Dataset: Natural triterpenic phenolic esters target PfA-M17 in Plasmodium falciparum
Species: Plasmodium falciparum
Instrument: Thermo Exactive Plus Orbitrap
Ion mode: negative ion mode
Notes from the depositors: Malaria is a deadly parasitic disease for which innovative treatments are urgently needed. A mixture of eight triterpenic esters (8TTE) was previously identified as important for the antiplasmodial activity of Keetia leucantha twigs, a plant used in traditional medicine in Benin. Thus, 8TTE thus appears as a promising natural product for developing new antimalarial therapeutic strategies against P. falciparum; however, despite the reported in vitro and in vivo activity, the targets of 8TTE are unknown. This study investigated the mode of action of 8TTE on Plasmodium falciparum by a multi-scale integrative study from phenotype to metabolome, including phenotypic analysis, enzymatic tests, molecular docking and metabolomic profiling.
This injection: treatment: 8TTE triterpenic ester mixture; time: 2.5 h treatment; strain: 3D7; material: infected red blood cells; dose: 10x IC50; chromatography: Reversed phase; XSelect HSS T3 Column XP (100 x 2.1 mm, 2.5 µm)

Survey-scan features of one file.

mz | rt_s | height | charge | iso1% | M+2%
559.466 | 1153 | 4.0e5 | - | - | -
324.180 | 1153 | 3.9e5 | - | - | -
428.311 | 1153 | 2.3e6 | 1 | 26 | -
373.310 | 1153 | 1.9e6 | 1 | 19 | 78
345.237 | 1153 | 1.4e6 | - | - | -
661.560 | 1153 | 1.0e6 | - | - | -
575.415 | 1153 | 9.6e5 | 1 | 33 | -
401.263 | 1153 | 9.5e5 | - | - | -
368.206 | 1153 | 7.6e5 | - | - | -
381.238 | 1153 | 7.4e5 | - | - | -
333.194 | 1153 | 5.9e5 | - | - | -
418.313 | 1153 | 5.2e5 | - | - | -
610.513 | 1153 | 5.1e5 | - | - | -
351.221 | 1153 | 4.9e5 | - | - | -
568.503 | 1153 | 4.3e5 | - | - | -
340.231 | 1153 | 3.8e5 | - | - | -
661.451 | 1154 | 2.1e6 | 1 | 37 | -
702.514 | 1154 | 1.1e6 | 1 | 47 | -
581.487 | 1154 | 1.0e6 | - | - | -
697.535 | 1154 | 9.8e5 | 1 | 46 | -
304.167 | 1154 | 7.5e5 | - | - | -
346.238 | 1154 | 5.8e5 | - | - | -
311.233 | 1155 | 1.8e6 | 1 | 18 | -
329.195 | 1155 | 1.7e6 | 1 | 17 | -
384.240 | 1155 | 1.5e6 | 1 | 23 | 33
351.227 | 1155 | 1.0e6 | - | - | -
331.237 | 1155 | 7.4e5 | - | - | -
250.144 | 1155 | 5.1e5 | - | - | -
593.487 | 1155 | 4.8e5 | - | - | -
410.289 | 1155 | 4.3e5 | - | - | -
682.461 | 1155 | 3.8e5 | - | - | -
269.194 | 1155 | 3.7e6 | - | - | -
356.242 | 1155 | 2.3e6 | - | - | -
510.388 | 1155 | 2.2e6 | 1 | 33 | -
313.164 | 1155 | 1.7e6 | - | - | -
268.227 | 1155 | 1.5e6 | - | - | -
269.174 | 1155 | 1.5e6 | 1 | 19 | -
663.468 | 1155 | 6.8e5 | - | - | -
497.394 | 1155 | 6.5e5 | - | - | -
415.352 | 1155 | 6.3e5 | - | - | -
309.181 | 1155 | 4.3e5 | - | - | -
291.206 | 1155 | 4.2e5 | - | - | -
413.272 | 1155 | 3.9e5 | - | - | -
270.206 | 1156 | 3.8e6 | 1 | 18 | -
424.305 | 1156 | 3.0e6 | 1 | 24 | -
537.388 | 1156 | 2.6e6 | 1 | 33 | -
559.372 | 1156 | 1.8e6 | 1 | 37 | -
581.414 | 1156 | 1.6e6 | 1 | 33 | -
567.399 | 1156 | 1.6e6 | 1 | 34 | -
631.477 | 1156 | 1.4e6 | 1 | 41 | -
593.414 | 1156 | 1.3e6 | 1 | 31 | -
568.438 | 1156 | 9.6e5 | - | - | -
333.217 | 1156 | 9.4e5 | - | - | -
523.373 | 1156 | 9.3e5 | - | - | -
650.508 | 1156 | 8.3e5 | 1 | 40 | -
551.440 | 1156 | 7.5e5 | - | - | -
496.362 | 1156 | 6.8e5 | - | - | -
549.388 | 1156 | 6.7e5 | - | - | -
405.250 | 1156 | 5.4e5 | - | - | -
428.300 | 1156 | 4.6e5 | - | - | -
526.456 | 1156 | 4.6e5 | - | - | -
438.284 | 1156 | 4.1e5 | - | - | -
429.295 | 1156 | 2.8e6 | 1 | 22 | -
553.420 | 1156 | 2.6e6 | 1 | 37 | -
400.232 | 1156 | 1.2e6 | - | - | -
596.379 | 1156 | 5.8e5 | - | - | -
564.388 | 1156 | 4.7e5 | - | - | -
387.329 | 1156 | 4.2e5 | - | - | -
534.388 | 1156 | 4.2e5 | - | - | -
625.513 | 1157 | 2.8e6 | 1 | 37 | -
253.167 | 1157 | 9.6e5 | - | - | -
368.290 | 1157 | 7.6e5 | - | - | -
322.273 | 1157 | 6.2e5 | - | - | -
440.299 | 1157 | 5.2e5 | - | - | -
357.245 | 1157 | 4.1e5 | - | - | -
582.446 | 1157 | 3.4e6 | 1 | 35 | -
577.430 | 1157 | 3.2e6 | 1 | 41 | 8
583.430 | 1157 | 3.1e6 | 1 | 35 | -
358.222 | 1157 | 2.8e6 | 1 | 18 | -
567.435 | 1157 | 2.8e6 | - | - | -
269.186 | 1157 | 2.6e6 | 1 | 15 | -
520.362 | 1157 | 2.3e6 | 1 | 36 | -
316.247 | 1157 | 2.3e6 | 1 | 18 | -
563.404 | 1157 | 1.8e6 | 1 | 31 | -
567.471 | 1157 | 1.5e6 | 1 | 38 | -
666.466 | 1157 | 1.5e6 | 1 | 34 | -
603.435 | 1157 | 1.2e6 | 1 | 36 | -
442.315 | 1157 | 1.1e6 | 1 | 29 | -
372.237 | 1157 | 1.1e6 | 1 | 28 | -
293.222 | 1157 | 8.6e5 | - | - | -
456.294 | 1157 | 8.2e5 | - | - | -
329.207 | 1157 | 8.1e5 | - | - | -
343.224 | 1157 | 7.9e5 | - | - | -
583.466 | 1157 | 7.6e5 | - | - | -
609.409 | 1157 | 6.5e5 | - | - | -
535.373 | 1157 | 5.2e5 | - | - | -
581.451 | 1157 | 4.7e5 | - | - | -
577.419 | 1157 | 4.4e5 | - | - | -
290.175 | 1157 | 4.4e5 | - | - | -
641.471 | 1157 | 4.3e5 | - | - | -
305.162 | 1157 | 4.2e5 | - | - | -
512.357 | 1157 | 4.1e5 | - | - | -
321.225 | 1157 | 3.7e5 | - | - | -
451.352 | 1158 | 2.0e6 | 1 | 27 | -
258.206 | 1158 | 7.3e5 | - | - | -
528.352 | 1158 | 7.0e5 | - | - | -
611.425 | 1158 | 5.4e5 | - | - | -
398.272 | 1158 | 4.6e5 | - | - | -
411.248 | 1158 | 4.5e5 | - | - | -
321.217 | 1158 | 3.7e5 | - | - | -
362.253 | 1158 | 3.7e5 | - | - | -
256.227 | 1158 | 8.7e5 | - | - | -
308.185 | 1158 | 6.7e5 | - | - | -
579.508 | 1158 | 4.9e5 | - | - | -
439.352 | 1158 | 4.5e5 | - | - | -
403.258 | 1158 | 4.3e5 | - | - | -
389.216 | 1158 | 3.8e5 | - | - | -
579.417 | 1158 | 3.8e5 | - | - | -
597.409 | 1159 | 2.5e6 | 1 | 38 | -
389.256 | 1159 | 9.9e5 | - | - | -
483.378 | 1159 | 7.9e5 | - | - | -
493.362 | 1159 | 7.3e5 | - | - | -
302.232 | 1159 | 7.0e5 | - | - | -
291.170 | 1159 | 6.4e5 | - | - | -
298.237 | 1159 | 5.4e5 | - | - | -
646.440 | 1159 | 4.4e5 | - | - | -
517.383 | 1159 | 4.2e5 | - | - | -
363.227 | 1160 | 2.4e6 | 1 | 24 | -
357.190 | 1160 | 9.2e5 | - | - | -
302.188 | 1160 | 8.1e5 | - | - | -
386.217 | 1160 | 5.3e5 | - | - | -
594.518 | 1160 | 3.9e5 | - | - | -
495.378 | 1160 | 3.8e5 | - | - | -
396.293 | 1160 | 2.5e6 | - | - | -
327.227 | 1160 | 2.2e6 | - | - | -
328.247 | 1160 | 1.8e6 | 1 | 18 | -
425.264 | 1160 | 1.5e6 | 1 | 26 | -
345.274 | 1160 | 1.2e6 | - | - | -
296.204 | 1160 | 9.6e5 | - | - | -
523.409 | 1160 | 9.4e5 | - | - | -
388.269 | 1160 | 9.4e5 | - | - | -
350.279 | 1160 | 9.1e5 | - | - | -
538.420 | 1160 | 7.7e5 | - | - | -
382.222 | 1160 | 7.5e5 | - | - | -
267.206 | 1160 | 6.8e5 | - | - | -
498.389 | 1160 | 5.8e5 | - | - | -
318.207 | 1160 | 5.5e5 | - | - | -
480.342 | 1160 | 5.4e5 | - | - | -
351.204 | 1160 | 4.7e5 | - | - | -
556.430 | 1160 | 4.4e5 | - | - | -
342.191 | 1160 | 4.1e5 | - | - | -
285.253 | 1160 | 3.7e5 | - | - | -
369.274 | 1161 | 2.3e6 | 1 | 23 | -
322.201 | 1161 | 9.2e5 | - | - | -
607.430 | 1161 | 7.5e5 | - | - | -
336.253 | 1161 | 4.0e5 | - | - | -
288.217 | 1161 | 3.0e6 | 1 | 15 | -
317.199 | 1161 | 2.2e6 | - | - | -
319.196 | 1161 | 7.2e5 | - | - | -
508.373 | 1161 | 4.8e5 | - | - | -
524.404 | 1162 | 1.6e6 | 1 | 37 | -
525.388 | 1162 | 1.6e6 | 1 | 31 | -
417.331 | 1162 | 7.2e5 | - | - | -
367.222 | 1162 | 6.6e5 | - | - | -
391.271 | 1162 | 6.6e5 | - | - | -
543.399 | 1162 | 6.0e5 | - | - | -
395.326 | 1162 | 5.9e5 | - | - | -
336.193 | 1162 | 5.8e5 | - | - | -
509.393 | 1162 | 5.1e5 | - | - | -
301.204 | 1162 | 5.1e5 | - | - | -
307.201 | 1162 | 5.0e5 | - | - | -
400.288 | 1162 | 4.6e5 | - | - | -
356.198 | 1162 | 3.9e5 | - | - | -
386.272 | 1162 | 3.8e5 | - | - | -
609.518 | 1162 | 2.9e6 | 1 | 43 | -
325.248 | 1162 | 2.3e6 | 1 | 21 | -
352.248 | 1162 | 1.8e6 | 1 | 23 | -
373.221 | 1162 | 6.3e5 | - | - | -
268.154 | 1162 | 6.3e5 | - | - | -
349.211 | 1162 | 5.5e5 | - | - | -
583.503 | 1162 | 5.2e5 | - | - | -
540.399 | 1162 | 3.8e5 | - | - | -
415.316 | 1163 | 2.7e6 | 1 | 23 | -
608.534 | 1163 | 2.1e6 | 1 | 42 | -
304.192 | 1163 | 1.4e6 | - | - | -
627.529 | 1163 | 1.0e6 | 1 | 54 | -
647.534 | 1163 | 9.1e5 | 1 | 44 | -
592.539 | 1163 | 8.0e5 | - | - | -
576.399 | 1163 | 7.0e5 | - | - | -
624.456 | 1163 | 5.2e5 | - | - | -
270.195 | 1163 | 4.8e5 | - | - | -
551.404 | 1164 | 2.6e6 | - | - | -
550.420 | 1164 | 1.1e6 | 1 | 30 | -
362.282 | 1164 | 9.7e5 | - | - | -
723.561 | 1164 | 9.2e5 | 1 | 56 | -
611.534 | 1164 | 9.2e5 | 1 | 41 | -
569.487 | 1164 | 9.1e5 | - | - | -
268.183 | 1164 | 8.8e5 | - | - | -
555.471 | 1164 | 7.5e5 | - | - | -
624.529 | 1164 | 7.0e5 | - | - | -
